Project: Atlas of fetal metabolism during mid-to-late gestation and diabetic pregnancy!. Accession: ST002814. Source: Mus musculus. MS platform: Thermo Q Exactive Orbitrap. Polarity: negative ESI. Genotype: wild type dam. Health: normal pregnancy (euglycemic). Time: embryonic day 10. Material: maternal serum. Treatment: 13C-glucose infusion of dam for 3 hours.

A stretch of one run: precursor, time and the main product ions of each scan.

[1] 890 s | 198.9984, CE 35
180.955 3
180.941 2
154.958 8
146.986 14
128.995 100
78.958 4
68.994 28
58.992 22

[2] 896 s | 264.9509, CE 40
238.928 23
221.985 18
198.935 39
176.934 26
169.096 31
166.973 100
158.924 19
148.963 20
96.959 32
78.957 96

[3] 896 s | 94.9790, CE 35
94.979 61
76.968 100

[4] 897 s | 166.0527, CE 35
166.053 100
140.976 4
122.966 10
80.964 3
79.956 37
68.994 12
60.991 3
56.994 1

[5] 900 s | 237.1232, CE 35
237.123 100
218.909 8
214.024 2
200.898 3
193.133 14
166.053 16
94.979 2
78.957 4
70.008 2
61.987 7

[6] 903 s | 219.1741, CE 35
219.174 100
78.957 1

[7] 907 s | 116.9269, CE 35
116.927 100
99.924 17
99.007 2
73.028 20
72.968 17
60.992 53
59.012 3

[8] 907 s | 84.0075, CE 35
75.360 84
59.143 87
57.664 79
53.345 100

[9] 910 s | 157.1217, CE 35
157.122 100
134.970 6
114.054 4
113.059 9
78.957 10
55.917 3

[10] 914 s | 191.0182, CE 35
191.018 5
129.017 6
112.011 8
111.007 100
88.010 3
87.007 46
86.031 2
85.028 33
57.033 4

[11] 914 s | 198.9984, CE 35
180.955 4
154.958 11
146.986 14
130.991 3
128.995 100
78.957 4
68.994 29
58.992 20

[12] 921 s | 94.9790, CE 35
94.979 62
76.968 100

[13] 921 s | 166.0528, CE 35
166.053 100
140.976 5
136.051 1
122.966 12
122.031 1
80.963 3
79.956 36
68.994 14
60.991 3
56.994 1

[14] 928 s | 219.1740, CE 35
219.258 1
219.219 1
219.174 100
219.139 1
219.099 1

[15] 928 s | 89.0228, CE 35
89.023 100
75.071 2
73.010 3
71.012 4
61.075 2
59.012 3

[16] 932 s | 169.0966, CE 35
169.096 100
142.122 8
125.095 7
90.935 7
74.040 6

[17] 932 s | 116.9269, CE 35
116.927 100
101.992 1
99.924 21
73.028 15
72.968 16
60.992 38
59.012 2
58.089 1

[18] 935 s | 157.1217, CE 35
157.122 100
134.971 8
114.054 4
113.059 9
104.049 3
78.957 8
77.004 3
69.970 3
66.951 3
57.070 2

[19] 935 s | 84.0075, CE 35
79.898 100
67.852 96
50.361 89

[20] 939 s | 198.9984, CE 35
180.955 3
154.958 9
146.986 16
130.991 2
128.995 100
78.957 4
68.994 27
58.992 25

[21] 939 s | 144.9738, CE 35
113.095 3
101.059 8
100.984 21
99.041 3
83.048 6
71.049 4
60.992 18
59.012 2
56.994 100

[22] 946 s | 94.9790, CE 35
94.979 61
76.968 100

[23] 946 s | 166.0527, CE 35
166.053 100
140.976 10
136.052 1
122.966 22
122.031 1
80.963 3
79.956 36
68.994 15
60.992 7
56.994 2

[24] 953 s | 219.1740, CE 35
219.271 1
219.248 1
219.174 100
219.090 1

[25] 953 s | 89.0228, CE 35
89.023 100
71.012 4
59.012 3
55.917 2

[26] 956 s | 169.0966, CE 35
169.097 100
153.090 8
152.812 6
138.050 7
125.095 16
89.030 6
84.011 6
75.969 6
71.012 9
65.086 6

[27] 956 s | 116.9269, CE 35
116.927 100
99.924 18
73.028 16
72.968 22
60.992 57
59.012 2

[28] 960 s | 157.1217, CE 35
157.122 100
134.972 9
114.055 4
113.059 10
78.957 7
74.023 3

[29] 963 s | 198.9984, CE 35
154.958 6
146.986 14
128.995 100
78.957 3
68.994 30
58.992 21

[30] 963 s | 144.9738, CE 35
101.059 5
100.984 20
99.041 6
83.049 3
60.992 14
56.994 100

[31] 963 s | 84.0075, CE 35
74.227 100
71.937 86
68.451 86
61.782 77
59.932 77

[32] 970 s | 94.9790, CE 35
94.979 65
76.968 100

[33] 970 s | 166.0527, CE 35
166.053 100
140.976 22
122.966 47
122.031 1
96.987 1
80.964 3
79.956 33
68.994 16
60.992 15
56.994 5

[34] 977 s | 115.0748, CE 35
115.075 77
71.049 23
71.012 100
68.994 14
59.984 7
59.012 6
56.994 6

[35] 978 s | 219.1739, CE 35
219.258 1
219.220 1
219.174 100
219.138 1
219.099 1
219.078 1

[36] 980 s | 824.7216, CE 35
792.236 24
779.467 21
718.750 30
612.796 100
506.828 43
400.866 28
377.963 18
222.784 20
188.938 39
178.207 19

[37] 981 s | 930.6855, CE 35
718.758 100
612.793 58
487.281 38
400.868 36
393.171 35
294.987 33
188.937 42
187.890 31
106.070 26

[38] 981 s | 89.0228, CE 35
89.023 100
73.010 3
71.012 2
59.012 2

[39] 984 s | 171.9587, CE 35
154.958 24
154.946 69
140.988 8
128.106 8
65.995 100
64.976 8

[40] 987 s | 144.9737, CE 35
100.984 19
60.992 14
56.994 100

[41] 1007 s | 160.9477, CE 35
116.958 12
72.968 67
60.992 100

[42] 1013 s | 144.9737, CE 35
100.984 19
60.992 14
56.994 100

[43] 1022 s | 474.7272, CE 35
374.772 8
254.870 3
236.860 100

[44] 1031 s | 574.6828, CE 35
374.772 17
254.870 3
236.860 100
60.992 3

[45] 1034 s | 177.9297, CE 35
163.016 90
107.899 100
76.908 73
71.028 72

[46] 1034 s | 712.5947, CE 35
512.683 10
436.772 6
392.783 11
374.772 96
374.699 3
254.871 3
236.860 100
236.835 3
220.176 2
60.992 4

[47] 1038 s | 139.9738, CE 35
127.878 4
95.984 100
76.954 4
60.992 49
59.948 4
56.994 4

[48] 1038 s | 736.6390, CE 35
512.755 4
512.683 63
436.777 4
392.782 9
374.771 100
236.860 35
116.958 7
72.968 4
60.991 10
56.966 3

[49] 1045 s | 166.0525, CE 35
166.053 100
140.976 3
136.051 1
122.975 1
122.966 4
122.031 3
80.963 2
79.956 36
68.994 35
60.991 3

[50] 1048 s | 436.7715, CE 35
254.870 3
236.860 100
72.968 3

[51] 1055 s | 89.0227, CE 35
89.023 100
86.022 3
71.012 7
59.012 4

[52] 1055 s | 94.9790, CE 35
94.979 62
76.968 100

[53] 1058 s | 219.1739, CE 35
219.174 100
60.992 2

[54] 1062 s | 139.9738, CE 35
95.984 100
88.013 6
72.968 14
60.991 55

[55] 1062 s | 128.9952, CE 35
128.995 100
94.878 3
85.028 6
69.917 2
68.994 67
59.012 3
58.992 92

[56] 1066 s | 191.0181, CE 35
191.018 14
111.007 100
87.007 74
85.028 37
83.038 11
78.957 93
77.958 11
75.962 14

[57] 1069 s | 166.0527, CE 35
166.053 100
140.976 3
136.051 1
122.966 4
122.031 1
80.963 3
79.956 35
68.994 19
60.992 1
56.994 1

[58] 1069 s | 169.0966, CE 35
169.097 100
142.122 12
140.143 6
135.895 5
125.095 13
71.012 6

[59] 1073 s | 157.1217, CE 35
157.122 100
154.029 3
123.092 3
113.059 5
102.055 4
78.958 4
74.023 6
60.991 4
56.994 5
51.060 3

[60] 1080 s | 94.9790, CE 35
94.979 73
76.968 100

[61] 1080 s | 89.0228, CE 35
89.023 100
73.010 6
71.012 4
67.947 2
59.012 2

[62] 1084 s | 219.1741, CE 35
219.174 100
94.991 1
78.958 1

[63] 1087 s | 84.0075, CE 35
78.682 91
76.250 100
72.615 97
58.409 98
55.276 78
50.742 78

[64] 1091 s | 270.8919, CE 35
270.891 100
252.881 30
214.925 6
146.137 3
123.950 4

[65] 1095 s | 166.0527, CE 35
166.053 100
140.976 4
122.966 10
122.031 1
80.964 3
79.976 1
79.956 34
68.994 17
60.991 3

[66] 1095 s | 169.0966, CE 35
169.096 100
142.122 7
132.001 6
128.085 6
125.096 15
122.139 6
102.026 7
71.012 8
50.926 6

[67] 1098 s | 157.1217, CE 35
157.122 100
138.940 3
113.059 9
78.957 3
74.023 5
60.992 5
53.991 3
53.921 3

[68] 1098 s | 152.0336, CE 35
152.034 100
122.036 20
95.002 6
78.957 33
65.020 6

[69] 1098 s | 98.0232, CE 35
98.023 100
75.265 5
68.994 9
53.803 4

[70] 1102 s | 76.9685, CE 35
76.968 100
62.122 1
59.984 1
59.966 1
58.970 1

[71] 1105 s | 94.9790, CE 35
94.979 62
76.968 100

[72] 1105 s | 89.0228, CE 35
89.023 100
73.010 4
59.034 2
59.012 4

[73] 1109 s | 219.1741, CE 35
219.267 1
219.246 1
219.219 1
219.174 100
219.139 1
219.094 1

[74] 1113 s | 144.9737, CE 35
131.104 3
101.059 5
100.984 23
99.041 5
83.049 6
71.049 4
62.015 2
60.992 17
56.994 100
53.022 2

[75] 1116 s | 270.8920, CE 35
270.892 100
252.880 29
214.925 9
199.881 3
62.055 3

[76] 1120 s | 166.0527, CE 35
166.053 100
140.976 5
136.051 1
122.966 9
122.031 1
80.963 3
79.956 38
68.994 15
60.991 3
56.994 1

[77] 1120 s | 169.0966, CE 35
169.097 100
151.896 7
125.095 13
89.938 6
79.929 6
50.908 6

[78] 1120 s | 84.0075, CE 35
75.871 100

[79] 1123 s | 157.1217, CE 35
157.122 100
134.971 4
132.078 4
113.096 3
113.059 5
78.957 6
61.987 3

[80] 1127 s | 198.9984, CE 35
154.958 11
154.914 2
146.986 14
130.991 2
128.995 100
78.957 5
68.994 29
60.991 13
58.992 23

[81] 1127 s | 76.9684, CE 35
76.968 100
68.791 1
59.984 2
58.970 2

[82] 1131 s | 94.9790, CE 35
94.979 64
76.968 100

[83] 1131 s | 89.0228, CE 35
89.023 100
73.010 4
71.012 5
68.068 2
59.012 5

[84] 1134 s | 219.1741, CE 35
219.174 100
94.991 1

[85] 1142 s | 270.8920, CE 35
270.892 100
252.880 23
214.926 6
190.124 4
134.994 4

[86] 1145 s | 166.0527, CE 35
166.053 100
140.977 5
136.051 1
122.966 11
80.964 3
79.956 37
68.994 15
60.992 3
56.994 1

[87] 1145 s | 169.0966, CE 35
169.097 100
71.012 9

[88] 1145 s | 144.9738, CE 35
101.059 6
100.984 16
99.041 3
83.049 4
71.049 4
60.992 14
56.994 100

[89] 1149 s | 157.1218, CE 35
157.122 100
113.096 5
113.060 9
78.957 9

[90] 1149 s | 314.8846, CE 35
314.884 76
296.874 100
274.893 10
270.282 6
91.915 5
52.979 4

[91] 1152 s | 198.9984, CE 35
180.955 3
154.958 13
146.986 15
128.995 100
78.957 4
68.994 27
60.992 6
58.992 22

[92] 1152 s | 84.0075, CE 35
57.208 98
54.329 100

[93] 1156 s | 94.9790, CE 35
94.979 65
76.968 100

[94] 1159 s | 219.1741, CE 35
219.174 100
78.957 1

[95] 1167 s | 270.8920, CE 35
270.891 100
252.879 20
214.926 4
194.149 4
182.217 4
180.945 3
166.053 4
155.120 4
52.902 3

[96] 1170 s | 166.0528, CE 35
166.053 100
140.976 6
122.966 8
122.031 1
80.963 2
79.956 35
68.994 12
60.992 3
56.994 1

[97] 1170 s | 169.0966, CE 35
169.096 100
125.096 8
115.005 5
71.012 7

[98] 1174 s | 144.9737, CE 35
101.059 7
100.984 21
99.041 4
83.048 7
71.049 4
60.992 14
56.994 100

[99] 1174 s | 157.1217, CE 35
157.122 100
129.089 3
113.059 9
78.957 6
59.013 4

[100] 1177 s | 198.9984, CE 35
180.955 3
154.958 18
146.986 15
130.991 3
128.995 100
78.957 6
68.994 31
60.991 3
58.992 23
